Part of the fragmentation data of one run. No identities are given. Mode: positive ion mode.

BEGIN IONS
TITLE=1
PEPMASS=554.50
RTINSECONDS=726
73.062 100
87.041 18
89.058 45
101.055 29
133.084 58
145.119 64
177.112 27
327.196 45
338.049 22
526.422 23
END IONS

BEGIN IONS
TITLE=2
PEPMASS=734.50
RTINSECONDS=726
336.052 50
338.046 100
340.044 74
391.047 44
393.044 42
393.050 42
444.052 54
446.051 59
448.047 39
448.053 38
END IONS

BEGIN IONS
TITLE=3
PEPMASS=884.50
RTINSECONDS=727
445.057 52
446.054 56
551.060 68
552.060 98
553.055 100
554.057 88
555.057 52
605.055 67
606.048 66
607.045 54
END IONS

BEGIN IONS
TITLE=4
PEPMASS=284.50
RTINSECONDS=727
75.024 100
76.024 3
76.027 4
117.070 13
149.023 5
242.227 8
242.231 8
END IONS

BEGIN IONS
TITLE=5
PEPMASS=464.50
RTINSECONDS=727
71.083 22
89.058 57
127.110 100
133.083 49
149.026 27
149.044 48
177.108 20
239.148 53
283.171 22
283.180 29
END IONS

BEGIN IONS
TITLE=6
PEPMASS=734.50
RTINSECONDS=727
336.050 68
338.049 100
340.044 89
342.042 43
391.047 56
391.053 57
393.047 56
444.055 57
446.051 64
448.049 41
END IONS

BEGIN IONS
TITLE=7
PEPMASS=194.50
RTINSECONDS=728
75.026 25
90.903 20
91.051 81
92.900 23
119.045 95
119.048 100
135.114 21
192.134 28
192.138 35
192.142 30
END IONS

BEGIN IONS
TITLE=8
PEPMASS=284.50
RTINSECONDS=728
75.023 100
76.025 4
117.072 17
149.017 4
149.022 7
201.045 4
242.226 7
242.233 5
242.240 3
END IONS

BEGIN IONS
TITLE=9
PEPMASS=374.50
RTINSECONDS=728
71.083 77
75.023 78
85.099 45
89.058 89
149.022 100
151.094 55
195.124 71
265.159 52
286.219 64
338.337 57
END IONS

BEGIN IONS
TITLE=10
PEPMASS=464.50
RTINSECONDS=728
71.085 20
89.058 35
133.082 30
149.022 100
149.041 42
150.028 20
177.036 17
177.044 21
179.041 20
239.150 22
END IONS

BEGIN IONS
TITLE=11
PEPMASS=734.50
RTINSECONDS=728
285.044 31
336.052 58
338.046 100
340.043 81
342.044 42
391.053 52
393.050 49
444.055 41
446.051 45
448.046 33
END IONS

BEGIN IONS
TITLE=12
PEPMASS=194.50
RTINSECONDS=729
75.025 27
75.027 19
91.052 86
119.040 23
119.046 100
119.050 79
133.926 20
192.132 33
192.138 40
192.142 21
END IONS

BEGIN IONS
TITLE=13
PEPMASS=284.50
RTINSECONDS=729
75.025 100
76.023 5
117.071 14
149.019 9
201.045 5
242.228 4
279.093 4
END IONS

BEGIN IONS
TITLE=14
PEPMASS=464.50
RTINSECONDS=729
71.083 23
89.058 24
127.107 12
133.082 25
149.022 100
149.033 33
149.040 30
150.023 15
239.145 15
328.270 13
END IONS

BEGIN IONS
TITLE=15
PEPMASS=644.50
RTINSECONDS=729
89.057 50
133.084 100
177.106 47
338.051 55
339.045 37
340.040 43
393.046 33
415.250 48
459.285 60
628.492 47
END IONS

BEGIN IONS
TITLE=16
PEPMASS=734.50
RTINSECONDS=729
336.052 62
338.046 100
340.045 84
342.043 39
391.049 59
393.046 58
444.054 57
446.050 67
448.048 46
499.054 31
END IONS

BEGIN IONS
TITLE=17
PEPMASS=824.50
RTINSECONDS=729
338.046 47
340.045 34
391.052 56
393.052 41
444.057 100
446.053 95
448.051 52
497.055 62
499.051 75
501.051 46
END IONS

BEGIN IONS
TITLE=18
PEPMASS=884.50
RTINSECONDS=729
445.050 49
446.050 59
472.553 41
551.069 59
552.056 100
553.057 86
554.050 68
605.065 43
606.061 53
607.051 48
END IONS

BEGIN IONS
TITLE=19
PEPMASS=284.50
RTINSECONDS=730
75.024 100
76.024 7
117.070 10
117.076 8
149.018 12
149.023 14
201.043 8
242.224 7
242.229 5
279.089 6
END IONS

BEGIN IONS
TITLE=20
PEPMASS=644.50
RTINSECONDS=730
89.057 78
133.084 100
177.114 50
307.265 43
338.048 33
415.250 83
416.263 20
459.282 43
628.495 81
629.507 29
END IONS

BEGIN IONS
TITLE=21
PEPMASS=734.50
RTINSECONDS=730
285.042 29
336.049 58
338.046 100
340.043 83
342.038 39
391.052 54
393.049 55
444.054 51
446.051 54
448.049 38
END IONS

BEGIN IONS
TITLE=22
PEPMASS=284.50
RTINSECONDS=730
75.024 100
76.025 6
117.070 11
117.073 12
149.019 15
149.024 15
201.048 8
201.052 6
279.091 7
279.100 6
END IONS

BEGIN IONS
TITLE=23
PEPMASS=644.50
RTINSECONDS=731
89.057 62
133.084 100
177.108 40
307.263 43
338.046 26
340.041 26
415.250 69
459.276 27
628.492 72
629.504 26
END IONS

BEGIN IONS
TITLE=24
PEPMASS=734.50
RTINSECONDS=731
285.044 40
336.052 64
338.046 100
340.043 85
342.041 40
391.050 54
393.049 52
444.054 48
446.051 53
448.049 38
END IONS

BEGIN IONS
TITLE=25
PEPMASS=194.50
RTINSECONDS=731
75.025 34
77.035 28
90.902 24
91.051 92
92.901 23
119.050 100
119.056 30
192.133 36
192.137 33
192.143 29
END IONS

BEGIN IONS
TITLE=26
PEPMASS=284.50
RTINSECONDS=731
75.025 100
76.027 7
117.071 14
117.074 10
149.021 18
201.046 7
201.050 5
242.225 5
279.084 4
279.091 8
END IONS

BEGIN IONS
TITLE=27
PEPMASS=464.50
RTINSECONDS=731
89.058 93
133.084 90
149.025 49
149.047 44
177.110 31
179.036 18
239.148 60
283.176 100
284.176 23
328.268 17
END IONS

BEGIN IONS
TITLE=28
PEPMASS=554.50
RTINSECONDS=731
89.058 55
133.084 61
223.064 61
266.995 34
281.048 46
327.201 65
355.071 100
356.068 31
371.097 88
372.098 39
END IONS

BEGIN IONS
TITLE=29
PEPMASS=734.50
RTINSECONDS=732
285.044 31
336.052 60
338.046 100
340.044 87
342.042 42
391.050 61
393.050 54
444.055 52
446.051 53
448.049 40
END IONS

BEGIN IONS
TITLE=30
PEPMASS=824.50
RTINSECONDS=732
338.054 51
391.044 46
444.055 75
446.057 74
448.052 48
497.062 81
499.055 100
501.048 58
551.063 47
552.064 54
END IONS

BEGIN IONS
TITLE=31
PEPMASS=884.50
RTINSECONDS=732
446.057 47
499.052 50
551.057 66
552.060 100
553.052 93
554.057 81
555.050 51
605.052 48
606.058 48
607.055 51
END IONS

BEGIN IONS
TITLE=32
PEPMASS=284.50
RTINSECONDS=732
71.083 5
75.025 100
76.023 5
89.060 4
95.084 4
117.071 13
149.021 19
201.046 7
242.224 5
279.096 8
END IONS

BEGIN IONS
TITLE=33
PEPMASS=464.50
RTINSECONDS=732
71.084 20
89.060 76
133.084 92
149.042 39
177.040 20
177.112 30
179.037 22
239.148 100
283.173 92
284.178 17
END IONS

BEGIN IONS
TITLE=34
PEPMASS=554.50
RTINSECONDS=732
89.057 36
133.083 64
177.108 26
223.061 55
266.997 34
281.050 42
327.198 54
355.066 100
356.066 30
371.097 63
END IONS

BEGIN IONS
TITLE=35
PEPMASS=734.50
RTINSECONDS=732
285.044 31
336.050 63
338.046 100
340.043 86
342.041 40
391.050 62
393.047 55
444.054 58
446.051 56
448.046 39
END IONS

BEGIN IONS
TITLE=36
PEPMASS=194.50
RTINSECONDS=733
75.021 25
75.025 30
77.036 21
90.902 19
91.053 100
92.902 23
119.045 100
192.131 23
192.135 28
192.139 24
END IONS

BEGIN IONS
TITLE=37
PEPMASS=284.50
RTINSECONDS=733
69.069 6
75.024 100
117.071 18
117.078 7
149.021 21
201.044 9
201.048 9
242.229 7
279.091 8
279.098 7
END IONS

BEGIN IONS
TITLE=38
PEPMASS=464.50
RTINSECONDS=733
89.056 58
89.058 98
133.083 76
133.086 80
133.089 49
149.044 45
239.148 100
239.152 87
283.171 66
283.178 65
END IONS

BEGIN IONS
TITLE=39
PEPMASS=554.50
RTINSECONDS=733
89.057 84
101.058 23
133.084 100
177.108 38
327.201 76
355.066 16
355.076 18
371.102 15
371.225 51
540.433 26
END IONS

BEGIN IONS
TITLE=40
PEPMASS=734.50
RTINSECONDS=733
285.044 30
336.050 62
338.046 100
340.043 85
342.044 40
391.050 60
393.047 61
444.051 52
446.051 55
448.046 41
END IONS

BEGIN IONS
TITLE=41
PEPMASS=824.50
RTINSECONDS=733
391.053 56
444.045 78
446.051 84
497.059 76
499.055 100
501.048 79
550.060 49
551.066 49
552.057 62
605.055 48
END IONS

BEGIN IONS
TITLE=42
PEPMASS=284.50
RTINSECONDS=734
75.025 100
117.070 18
117.073 19
149.019 37
149.023 30
149.028 17
201.044 11
201.048 8
279.089 12
279.098 10
END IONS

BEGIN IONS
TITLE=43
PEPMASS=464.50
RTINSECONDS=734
89.058 100
133.086 94
149.044 66
177.106 30
177.110 35
239.144 80
239.148 99
283.169 82
283.178 68
328.263 32
END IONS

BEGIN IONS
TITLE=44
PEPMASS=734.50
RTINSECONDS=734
285.044 34
336.050 66
338.046 100
340.044 85
342.042 42
391.053 61
393.047 61
444.055 52
446.051 56
448.047 42
END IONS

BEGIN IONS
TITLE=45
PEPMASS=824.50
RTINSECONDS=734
391.047 37
444.052 56
446.043 53
497.060 80
499.058 100
501.052 60
550.061 36
551.053 39
552.070 57
605.052 45
END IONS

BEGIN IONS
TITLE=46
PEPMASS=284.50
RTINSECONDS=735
75.024 100
117.068 16
117.073 18
117.076 10
149.021 29
149.025 24
201.042 12
201.048 11
279.089 8
279.096 10
END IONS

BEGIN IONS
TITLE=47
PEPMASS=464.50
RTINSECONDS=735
71.084 23
89.058 94
133.085 93
149.021 33
149.028 26
149.045 53
177.112 35
179.036 22
239.146 100
283.173 75
END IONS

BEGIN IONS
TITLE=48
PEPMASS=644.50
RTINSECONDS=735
177.041 43
285.042 52
336.050 46
338.046 100
339.043 46
340.044 79
391.039 43
391.056 54
393.044 47
446.048 46
END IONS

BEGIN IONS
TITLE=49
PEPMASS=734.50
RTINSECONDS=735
336.050 61
338.046 100
340.044 91
342.042 45
391.050 58
393.044 58
444.052 58
446.051 59
448.046 42
499.052 32
END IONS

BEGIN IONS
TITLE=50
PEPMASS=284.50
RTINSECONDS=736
75.022 100
75.025 100
117.067 20
117.071 27
149.018 25
149.023 33
149.028 17
201.048 14
279.087 16
279.096 16
END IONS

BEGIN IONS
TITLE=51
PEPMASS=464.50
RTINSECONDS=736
89.057 98
89.059 77
133.083 72
149.026 37
149.042 85
149.045 71
239.146 100
239.152 81
283.169 41
283.181 41
END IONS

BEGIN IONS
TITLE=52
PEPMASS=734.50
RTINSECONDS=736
285.043 33
336.051 65
338.047 100
340.044 82
342.042 45
391.051 59
393.048 59
444.053 50
446.050 55
448.051 37
END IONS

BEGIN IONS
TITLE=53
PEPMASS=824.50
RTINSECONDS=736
338.050 38
391.048 40
393.045 38
444.059 75
446.053 93
497.064 71
499.053 100
501.053 65
552.059 51
552.072 37
END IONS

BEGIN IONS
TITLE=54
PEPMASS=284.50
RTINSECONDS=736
75.024 100
76.029 5
88.059 6
89.058 6
117.073 19
149.023 36
150.023 4
201.044 13
242.229 7
279.092 13
END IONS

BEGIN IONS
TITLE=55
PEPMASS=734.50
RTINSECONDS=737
285.045 32
336.050 62
338.047 100
340.044 78
342.040 40
391.051 58
393.045 50
444.056 53
446.052 59
448.050 39
END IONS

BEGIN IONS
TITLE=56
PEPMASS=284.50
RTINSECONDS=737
75.023 100
117.068 17
117.071 18
117.074 16
149.023 18
201.044 10
201.050 7
279.084 7
279.092 6
279.096 6
END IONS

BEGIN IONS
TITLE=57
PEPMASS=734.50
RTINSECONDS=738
285.045 37
336.050 69
338.047 100
340.044 82
342.039 40
342.045 40
391.051 58
393.051 54
444.053 49
446.049 52
END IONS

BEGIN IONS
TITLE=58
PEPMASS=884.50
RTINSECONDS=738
446.055 56
472.552 53
551.061 84
552.049 84
553.067 100
554.059 82
555.055 54
605.064 53
606.071 71
607.057 64
END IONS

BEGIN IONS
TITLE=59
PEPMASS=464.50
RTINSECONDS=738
71.082 22
85.098 18
89.055 29
133.084 33
149.026 23
149.041 100
286.222 19
327.254 20
328.265 33
444.325 20
END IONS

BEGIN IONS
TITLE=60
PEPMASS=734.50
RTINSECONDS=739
285.046 33
336.049 66
338.046 100
340.043 85
342.041 44
391.050 58
393.047 52
444.054 50
446.051 55
448.052 35
END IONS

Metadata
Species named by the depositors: Water
Preparation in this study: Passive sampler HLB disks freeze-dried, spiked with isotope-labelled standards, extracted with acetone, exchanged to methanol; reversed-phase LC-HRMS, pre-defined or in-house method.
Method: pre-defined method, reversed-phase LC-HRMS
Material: drinking water passive sampler extract
